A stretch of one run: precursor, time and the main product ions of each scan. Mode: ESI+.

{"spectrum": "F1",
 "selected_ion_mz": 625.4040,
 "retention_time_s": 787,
 "masses": [147.122,233.164,281.210,343.229,363.159,369.185,388.300,500.732,539.286,609.422],
 "heights": [86,67,58,58,67,56,56,86,58,100]}

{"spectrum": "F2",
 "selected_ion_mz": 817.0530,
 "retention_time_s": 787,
 "masses": [166.127,251.199,266.122,277.238,377.224,399.278,597.325,732.501,793.032,817.049],
 "heights": [3,3,5,4,3,3,4,3,3,100]}

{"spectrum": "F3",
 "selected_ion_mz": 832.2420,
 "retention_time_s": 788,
 "masses": [207.039,221.083,281.056,355.071,369.130,415.051,429.092,503.103,520.391,679.406],
 "heights": [9,14,13,100,10,14,15,19,9,14]}

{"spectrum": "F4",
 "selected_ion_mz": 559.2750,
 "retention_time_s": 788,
 "masses": [268.266,297.188,300.235,349.203,410.297,414.406,419.158,446.341,462.509,503.302],
 "heights": [57,77,63,86,100,69,66,86,80,71]}

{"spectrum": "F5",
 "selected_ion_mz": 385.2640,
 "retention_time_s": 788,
 "masses": [147.087,167.054,173.133,189.066,196.104,216.101,223.047,304.299,351.110,367.293],
 "heights": [100,51,40,47,43,53,40,66,40,57]}

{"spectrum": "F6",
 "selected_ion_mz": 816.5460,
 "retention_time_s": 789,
 "masses": [422.712,471.271,532.279,592.346,640.944,668.397,755.561,773.510,798.529,816.553],
 "heights": [8,6,5,4,4,4,4,4,13,100]}

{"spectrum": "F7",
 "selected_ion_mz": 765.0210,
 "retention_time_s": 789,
 "masses": [124.084,438.278,491.377,494.390,499.794,531.260,538.387,642.252,683.508,765.010],
 "heights": [11,8,10,9,11,10,14,9,14,100]}

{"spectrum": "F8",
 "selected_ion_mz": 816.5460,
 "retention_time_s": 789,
 "masses": [73.051,217.181,222.139,355.074,365.249,447.185,650.438,699.474,776.922,816.550],
 "heights": [3,5,3,5,4,6,4,5,4,100]}

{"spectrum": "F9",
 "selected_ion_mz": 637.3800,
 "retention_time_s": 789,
 "masses": [115.077,121.103,140.959,149.104,231.095,323.280,360.289,580.707,605.401,620.421],
 "heights": [58,53,51,53,58,62,100,53,78,49]}

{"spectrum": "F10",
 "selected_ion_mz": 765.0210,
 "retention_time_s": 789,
 "masses": [115.080,140.081,210.146,278.223,380.155,487.325,724.453,729.482,738.998,747.445],
 "heights": [67,55,80,84,53,65,59,100,78,92]}

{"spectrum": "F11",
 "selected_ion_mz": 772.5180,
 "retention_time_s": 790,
 "masses": [101.100,536.391,607.091,626.314,640.614,645.469,667.551,763.970,767.509,772.521],
 "heights": [1,1,2,1,3,2,1,2,1,100]}

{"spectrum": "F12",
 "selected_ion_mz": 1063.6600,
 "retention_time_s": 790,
 "masses": [330.310,641.426,644.413,700.476,822.224,928.954,982.938,1055.154,1063.675],
 "heights": [9,9,8,9,12,8,9,12,100]}

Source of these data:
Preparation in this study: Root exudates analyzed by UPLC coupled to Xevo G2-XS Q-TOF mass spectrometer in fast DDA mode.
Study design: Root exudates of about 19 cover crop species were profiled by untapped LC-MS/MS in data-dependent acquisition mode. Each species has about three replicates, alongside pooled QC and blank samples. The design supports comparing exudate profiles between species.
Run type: pooled QC
Project: CoverCrop RootExudates LCMS/MS DDA
Tags: cover crops
